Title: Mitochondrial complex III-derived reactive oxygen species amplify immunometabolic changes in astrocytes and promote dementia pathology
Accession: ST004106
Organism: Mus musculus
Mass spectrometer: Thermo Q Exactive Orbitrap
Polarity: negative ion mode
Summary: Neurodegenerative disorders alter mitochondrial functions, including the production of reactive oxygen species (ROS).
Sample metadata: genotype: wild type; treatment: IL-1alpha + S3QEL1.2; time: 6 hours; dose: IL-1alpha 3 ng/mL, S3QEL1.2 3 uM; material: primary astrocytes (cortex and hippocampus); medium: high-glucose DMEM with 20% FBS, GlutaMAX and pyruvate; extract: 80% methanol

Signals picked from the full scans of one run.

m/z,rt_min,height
152.884,10.31,1.6e5
295.007,10.31,1.3e5
479.116,10.31,1.2e5
201.935,10.33,4.5e5
361.007,10.33,3.8e5
136.891,10.33,3.7e5
217.015,10.33,3.6e5
293.010,10.33,3.4e5
190.039,10.33,3.2e5
203.933,10.33,2.8e5
416.125,10.33,2.7e5
217.114,10.33,2.5e5
191.020,10.33,2.3e5
205.053,10.33,2.2e5
154.027,10.33,1.8e5
192.051,10.33,1.5e5
112.015,10.33,1.5e5
306.076,10.33,1.4e5
152.872,10.33,1.2e5
197.940,10.33,1.1e5
365.135,10.33,6.0e4
241.029,10.35,2.8e5
227.103,10.35,1.9e5
178.978,10.35,8.9e4
143.989,10.35,6.6e4
106.923,10.37,1.5e5
250.976,10.37,1.3e5
695.997,10.37,1.0e5
216.944,10.37,9.1e4
407.988,10.37,8.5e4
693.998,10.37,8.1e4
836.005,10.37,7.5e4
213.017,10.39,2.0e5
331.479,10.39,1.2e5
498.989,10.39,9.9e4
499.656,10.39,9.5e4
305.976,10.39,6.9e4
696.661,10.39,6.6e4
785.000,10.39,5.9e4
152.936,10.41,3.3e5
329.482,10.41,2.9e5
356.982,10.41,1.8e5
217.930,10.41,1.3e5
838.003,10.41,1.1e5
179.012,10.41,1.1e5
183.006,10.41,1.0e5
358.979,10.41,7.0e4
114.002,10.41,6.4e4
381.486,10.41,4.7e4
123.949,10.43,2.3e5
328.484,10.43,2.3e5
695.330,10.43,1.6e5
160.842,10.43,1.3e5
219.927,10.43,1.1e5
409.984,10.43,1.1e5
156.931,10.43,1.0e5
288.067,10.43,9.9e4
299.985,10.43,8.9e4
693.334,10.43,8.4e4
124.000,10.45,4.6e5
197.973,10.45,4.2e5
125.946,10.45,2.9e5
354.985,10.45,2.5e5
248.979,10.45,2.3e5
188.104,10.45,2.2e5
355.984,10.45,1.8e5
108.920,10.45,1.7e5
220.938,10.45,1.3e5
91.967,10.45,1.3e5
463.987,10.45,1.3e5
127.943,10.45,1.1e5
551.993,10.45,8.3e4
144.970,10.47,3.2e5
123.970,10.47,2.8e5
145.040,10.47,2.5e5
159.984,10.47,1.7e5
286.977,10.47,1.5e5
364.118,10.49,2.6e5
173.082,10.49,1.5e5
462.988,10.49,1.5e5
771.061,10.49,1.5e5
624.064,10.49,1.4e5
327.485,10.49,1.4e5
106.980,10.49,5.5e4
270.076,10.51,4.3e5
499.051,10.51,4.3e5
183.963,10.51,3.9e5
396.005,10.51,2.6e5
219.045,10.51,2.3e5
694.664,10.51,1.6e5
357.981,10.51,1.6e5
289.116,10.51,7.9e4
236.113,10.51,7.6e4
564.996,10.51,5.2e4
382.075,10.53,4.1e5
174.964,10.53,4.0e5
286.070,10.53,3.9e5
521.033,10.53,3.5e5
413.134,10.53,3.1e5
134.865,10.53,2.5e5
71.013,10.53,2.3e5
330.481,10.53,2.2e5
84.045,10.53,2.1e5
316.080,10.53,1.9e5
142.038,10.53,1.4e5
132.868,10.54,4.4e5
313.908,10.54,3.2e5
331.071,10.54,3.1e5
277.050,10.54,3.1e5
154.933,10.54,2.9e5
273.000,10.54,2.9e5
242.978,10.54,2.8e5
328.061,10.54,2.2e5
176.961,10.54,2.1e5
164.012,10.54,2.1e5
72.993,10.54,2.0e5
534.218,10.54,2.0e5
291.130,10.54,1.8e5
205.017,10.54,1.7e5
182.035,10.54,1.6e5
80.975,10.54,1.5e5
236.077,10.54,1.5e5
200.951,10.54,1.4e5
380.999,10.54,1.1e5
309.093,10.54,8.7e4
124.018,10.54,6.1e4
330.959,10.54,6.0e4
77.026,10.54,5.0e4
166.975,10.56,4.2e5
98.025,10.56,4.1e5
412.072,10.56,3.7e5
203.933,10.56,2.7e5
205.931,10.56,2.6e5
418.000,10.56,2.3e5
236.928,10.56,2.1e5
328.022,10.56,1.5e5
349.075,10.56,6.6e4
107.025,10.56,6.2e4
251.945,10.58,3.9e5
168.043,10.58,3.8e5
225.915,10.58,3.8e5
203.020,10.58,3.6e5
227.913,10.58,3.5e5
170.045,10.58,2.7e5
292.058,10.58,2.4e5
233.934,10.58,1.4e5
71.013,10.58,6.0e4
114.002,10.58,4.8e4
286.880,10.60,2.6e5
292.103,10.60,1.3e5
543.015,10.60,1.0e5
347.103,10.60,9.9e4
197.940,10.60,9.7e4
328.962,10.60,8.9e4
126.998,10.60,8.5e4
836.671,10.62,8.6e4
255.938,10.62,8.4e4
233.988,10.62,6.9e4
409.985,10.62,6.7e4
182.825,10.64,1.1e5
141.030,10.64,9.6e4
199.970,10.64,8.2e4
277.931,10.64,7.6e4
246.982,10.64,7.1e4
136.877,10.66,3.0e5
138.875,10.66,2.8e5
346.890,10.66,2.6e5
288.877,10.66,1.7e5
257.924,10.66,1.7e5
258.975,10.66,1.4e5
155.911,10.66,1.2e5
239.924,10.66,9.8e4
250.945,10.66,8.9e4
140.873,10.66,7.2e4
836.005,10.66,6.6e4
292.946,10.66,6.1e4
423.033,10.66,5.2e4
155.001,10.68,2.9e5
268.901,10.68,1.9e5
218.940,10.68,1.0e5
196.072,10.68,7.6e4
166.009,10.68,6.4e4
278.937,10.68,5.4e4
278.928,10.70,3.7e4
150.034,10.72,1.2e5
837.337,10.72,7.0e4
357.981,10.72,4.7e4
130.884,10.72,4.5e4
290.874,10.72,3.8e4
276.931,10.74,4.2e5
166.029,10.74,1.2e5
348.888,10.74,1.2e5
162.020,10.74,1.0e5
380.905,10.74,9.1e4
157.908,10.74,7.7e4
406.901,10.74,7.1e4
139.999,10.74,4.8e4
300.085,10.76,1.7e5
275.935,10.76,1.2e5
183.006,10.76,8.9e4
